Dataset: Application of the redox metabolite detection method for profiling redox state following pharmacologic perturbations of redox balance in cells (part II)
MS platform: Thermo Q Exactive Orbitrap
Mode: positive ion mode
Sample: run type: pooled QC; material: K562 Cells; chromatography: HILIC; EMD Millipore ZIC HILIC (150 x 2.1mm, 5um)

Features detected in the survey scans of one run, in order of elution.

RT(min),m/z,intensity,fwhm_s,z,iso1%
3.87,166.107,4.3e4,9,-,-
3.91,365.206,9.8e4,15,-,-
3.91,90.658,7.8e4,36,-,-
3.91,86.060,7.4e4,30,-,-
3.91,193.133,6.9e4,69,-,-
3.91,197.128,6.4e4,15,-,-
3.91,225.196,5.9e4,43,-,-
3.91,533.387,5.6e4,15,-,-
3.91,747.606,5.2e4,17,-,-
3.91,198.112,5.2e4,13,-,-
3.91,819.928,4.9e4,11,-,-
3.91,388.253,4.3e4,50,-,-
3.91,411.178,4.3e4,13,-,-
3.94,383.216,9.3e4,24,-,-
3.94,475.951,9.3e4,19,-,-
3.94,400.242,8.9e4,26,-,-
3.94,227.102,6.6e4,11,-,-
3.94,403.304,6.3e4,19,-,-
3.94,460.977,5.5e4,13,-,-
3.94,283.174,5.1e4,24,-,-
3.94,230.175,4.8e4,9,-,-
3.94,102.091,4.2e4,9,-,-
3.94,113.060,4.1e4,15,-,-
3.94,168.138,3.8e4,13,-,-
3.94,100.075,3.5e4,9,-,-
3.98,482.404,1.0e5,117,-,-
3.98,151.111,5.5e4,11,-,-
3.98,463.145,4.5e4,19,-,-
4.01,492.984,9.0e4,13,-,-
4.01,137.046,6.2e4,9,-,-
4.01,135.080,3.6e4,9,-,-
4.05,251.077,7.4e4,15,-,-
4.05,500.042,7.0e4,17,-,-
4.05,90.657,6.0e4,19,-,-
4.05,567.083,5.8e4,19,-,-
4.05,103.131,4.0e4,17,-,-
4.08,89.997,1.2e5,15,-,-
4.08,350.986,9.9e4,17,-,-
4.08,89.995,9.1e4,21,-,-
4.08,447.347,6.9e4,126,-,-
